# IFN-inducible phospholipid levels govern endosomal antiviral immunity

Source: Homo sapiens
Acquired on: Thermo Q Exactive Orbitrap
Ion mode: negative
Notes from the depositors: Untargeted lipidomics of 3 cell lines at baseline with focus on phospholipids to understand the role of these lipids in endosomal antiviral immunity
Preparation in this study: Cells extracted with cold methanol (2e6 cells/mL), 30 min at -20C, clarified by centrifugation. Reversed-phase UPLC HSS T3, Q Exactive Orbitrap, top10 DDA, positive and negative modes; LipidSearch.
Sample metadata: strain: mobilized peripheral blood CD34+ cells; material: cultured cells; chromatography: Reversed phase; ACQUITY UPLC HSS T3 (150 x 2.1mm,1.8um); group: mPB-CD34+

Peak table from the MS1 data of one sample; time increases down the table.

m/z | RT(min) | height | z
465.325 | 10.90 | 1.3e4 | -
529.392 | 10.93 | 2.8e4 | -
395.132 | 10.93 | 7.8e3 | -
240.970 | 10.93 | 7.7e3 | -
745.508 | 10.95 | 2.8e4 | -
210.932 | 10.95 | 8.1e3 | -
819.595 | 10.95 | 7.0e3 | -
771.523 | 10.97 | 2.0e4 | -
445.213 | 10.97 | 8.0e3 | -
494.214 | 10.97 | 6.9e3 | -
337.207 | 10.97 | 6.7e3 | -
544.282 | 11.00 | 2.6e4 | -
237.951 | 11.00 | 1.1e4 | -
897.554 | 11.00 | 1.1e4 | -
313.932 | 11.00 | 1.0e4 | -
316.922 | 11.00 | 9.1e3 | -
1165.991 | 11.00 | 8.7e3 | -
213.866 | 11.00 | 8.2e3 | -
208.935 | 11.00 | 7.6e3 | -
511.185 | 11.00 | 7.4e3 | -
173.082 | 11.00 | 6.6e3 | -
295.265 | 11.00 | 6.1e3 | -
437.109 | 11.02 | 1.1e4 | -
496.309 | 11.02 | 1.1e4 | -
510.354 | 11.02 | 8.1e3 | -
374.881 | 11.02 | 8.0e3 | -
778.394 | 11.02 | 7.5e3 | -
638.183 | 11.04 | 1.1e4 | -
535.388 | 11.04 | 1.0e4 | -
187.134 | 11.04 | 8.7e3 | -
158.126 | 11.04 | 6.5e3 | -
501.376 | 11.06 | 2.2e4 | -
833.614 | 11.06 | 1.5e4 | -
629.306 | 11.06 | 1.0e4 | -
324.156 | 11.06 | 8.6e3 | -
621.192 | 11.06 | 7.7e3 | -
245.905 | 11.06 | 7.2e3 | -
205.962 | 11.09 | 1.4e4 | -
1105.971 | 11.09 | 1.1e4 | -
730.571 | 11.09 | 8.8e3 | -
575.186 | 11.09 | 8.5e3 | -
311.189 | 11.09 | 8.1e3 | -
353.202 | 11.09 | 7.9e3 | -
467.307 | 11.09 | 7.6e3 | -
666.361 | 11.09 | 7.0e3 | -
797.405 | 11.09 | 6.3e3 | -
223.935 | 11.11 | 8.9e3 | -
387.116 | 11.11 | 7.5e3 | -
701.347 | 11.11 | 7.2e3 | -
183.005 | 11.13 | 7.7e3 | -
492.167 | 11.16 | 8.8e3 | -
401.900 | 11.16 | 8.7e3 | -
203.033 | 11.16 | 8.6e3 | -
296.224 | 11.16 | 8.5e3 | -
467.110 | 11.16 | 8.5e3 | -
623.450 | 11.18 | 1.1e4 | -
1305.958 | 11.18 | 9.2e3 | -
643.322 | 11.18 | 8.7e3 | -
239.166 | 11.18 | 7.7e3 | -
637.327 | 11.18 | 7.2e3 | -
255.136 | 11.20 | 2.5e4 | -
269.152 | 11.20 | 2.4e4 | -
166.087 | 11.20 | 1.9e4 | -
527.292 | 11.20 | 1.6e4 | -
169.098 | 11.20 | 1.5e4 | -
163.087 | 11.20 | 1.4e4 | -
167.082 | 11.20 | 1.3e4 | -
937.584 | 11.20 | 1.3e4 | -
181.098 | 11.20 | 1.3e4 | -
519.178 | 11.20 | 1.2e4 | -
996.547 | 11.20 | 1.0e4 | -
183.114 | 11.20 | 1.0e4 | -
579.388 | 11.20 | 7.5e3 | -
1035.545 | 11.23 | 2.5e4 | -
1056.513 | 11.23 | 1.5e4 | -
1028.490 | 11.23 | 1.4e4 | -
969.516 | 11.23 | 1.3e4 | -
986.507 | 11.23 | 1.3e4 | -
282.245 | 11.23 | 1.2e4 | -
571.339 | 11.23 | 1.1e4 | -
199.902 | 11.23 | 8.2e3 | -
510.349 | 11.23 | 8.1e3 | -
729.567 | 11.25 | 2.4e4 | -
1002.495 | 11.25 | 1.6e4 | -
854.601 | 11.25 | 1.5e4 | -
583.301 | 11.25 | 1.5e4 | -
646.297 | 11.25 | 1.3e4 | -
224.933 | 11.25 | 1.1e4 | -
201.150 | 11.25 | 8.0e3 | -
556.226 | 11.27 | 8.6e3 | -
495.306 | 11.30 | 3.6e4 | -
946.532 | 11.30 | 2.4e4 | 1
240.926 | 11.30 | 1.2e4 | -
222.125 | 11.30 | 1.1e4 | -
173.882 | 11.30 | 8.9e3 | -
804.579 | 11.30 | 8.6e3 | -
473.285 | 11.32 | 2.3e4 | -
929.542 | 11.32 | 1.4e4 | 1
411.386 | 11.32 | 9.9e3 | -
423.423 | 11.34 | 3.0e4 | 1
943.558 | 11.34 | 2.3e4 | 1
651.342 | 11.34 | 1.1e4 | -
511.185 | 11.34 | 9.7e3 | -
238.949 | 11.34 | 8.8e3 | -
524.096 | 11.34 | 7.9e3 | -
161.913 | 11.37 | 3.6e4 | -
176.826 | 11.37 | 9.7e3 | -
379.282 | 11.39 | 1.9e4 | -
495.141 | 11.41 | 2.1e4 | -
483.329 | 11.41 | 1.8e4 | -
1479.989 | 11.41 | 1.0e4 | -
257.926 | 11.41 | 9.3e3 | -
404.106 | 11.41 | 7.8e3 | -
219.876 | 11.44 | 2.3e4 | -
478.152 | 11.44 | 1.1e4 | -
250.146 | 11.44 | 1.1e4 | -
448.140 | 11.44 | 8.4e3 | -
161.894 | 11.44 | 8.2e3 | -
383.319 | 11.44 | 8.0e3 | -
309.155 | 11.46 | 2.5e4 | -
337.186 | 11.46 | 2.3e4 | -
245.904 | 11.46 | 1.6e4 | -
314.169 | 11.46 | 1.5e4 | -
616.322 | 11.46 | 1.5e4 | -
566.104 | 11.46 | 1.1e4 | -
232.925 | 11.46 | 9.4e3 | -
979.681 | 11.46 | 8.3e3 | -
383.145 | 11.48 | 2.7e4 | -
426.138 | 11.48 | 1.4e4 | -
899.569 | 11.48 | 1.2e4 | -
352.257 | 11.48 | 1.0e4 | -
465.130 | 11.48 | 1.0e4 | -
225.150 | 11.48 | 9.7e3 | -
417.183 | 11.48 | 8.5e3 | -
369.129 | 11.51 | 2.8e4 | -
509.157 | 11.51 | 1.7e4 | -
204.925 | 11.51 | 1.4e4 | -
454.107 | 11.51 | 1.0e4 | -
744.557 | 11.51 | 7.9e3 | -
570.341 | 11.53 | 3.2e4 | -
498.173 | 11.53 | 2.6e4 | -
353.218 | 11.53 | 1.5e4 | -
397.161 | 11.53 | 1.5e4 | -
316.922 | 11.53 | 1.4e4 | -
849.554 | 11.53 | 1.3e4 | -
629.306 | 11.53 | 1.1e4 | -
418.216 | 11.53 | 1.1e4 | -
797.597 | 11.53 | 1.0e4 | -
311.155 | 11.53 | 9.6e3 | -
938.707 | 11.53 | 8.7e3 | -
325.153 | 11.53 | 8.0e3 | -
313.176 | 11.55 | 3.5e4 | -
998.563 | 11.55 | 1.8e4 | -
355.113 | 11.55 | 1.3e4 | -
772.516 | 11.55 | 1.1e4 | -
337.207 | 11.55 | 7.6e3 | -
327.192 | 11.58 | 3.2e4 | -
425.112 | 11.58 | 1.3e4 | -
848.549 | 11.58 | 1.2e4 | -
245.905 | 11.58 | 1.1e4 | -
643.419 | 11.60 | 2.8e4 | 1
561.398 | 11.60 | 2.1e4 | -
163.840 | 11.60 | 2.0e4 | -
865.594 | 11.60 | 1.6e4 | -
265.012 | 11.60 | 1.4e4 | -
651.343 | 11.60 | 1.3e4 | -
489.192 | 11.60 | 1.0e4 | -
224.872 | 11.60 | 8.3e3 | -
665.358 | 11.62 | 2.0e4 | -
328.185 | 11.62 | 1.5e4 | -
701.597 | 11.62 | 1.2e4 | -
440.154 | 11.62 | 1.1e4 | -
371.157 | 11.62 | 1.1e4 | -
701.347 | 11.62 | 9.8e3 | -
468.123 | 11.62 | 9.7e3 | -
162.033 | 11.62 | 9.5e3 | -
295.229 | 11.62 | 8.9e3 | -
188.083 | 11.62 | 8.3e3 | -
481.126 | 11.65 | 2.6e4 | -
309.176 | 11.65 | 2.1e4 | -
412.122 | 11.65 | 1.6e4 | -
778.395 | 11.65 | 1.5e4 | -
249.154 | 11.65 | 1.2e4 | -
702.418 | 11.67 | 3.0e4 | -
559.310 | 11.67 | 2.9e4 | 1
171.885 | 11.67 | 2.6e4 | -
588.328 | 11.67 | 2.4e4 | -
760.384 | 11.67 | 2.3e4 | 1
607.367 | 11.67 | 1.9e4 | -
908.649 | 11.67 | 1.4e4 | -
631.350 | 11.67 | 1.4e4 | -
972.633 | 11.67 | 1.2e4 | -
537.324 | 11.67 | 1.2e4 | -
1105.972 | 11.67 | 1.2e4 | -
866.597 | 11.67 | 1.2e4 | -
374.881 | 11.67 | 1.1e4 | -
289.904 | 11.67 | 1.1e4 | -
439.127 | 11.67 | 1.0e4 | -
311.189 | 11.67 | 9.6e3 | -
744.396 | 11.67 | 9.2e3 | -
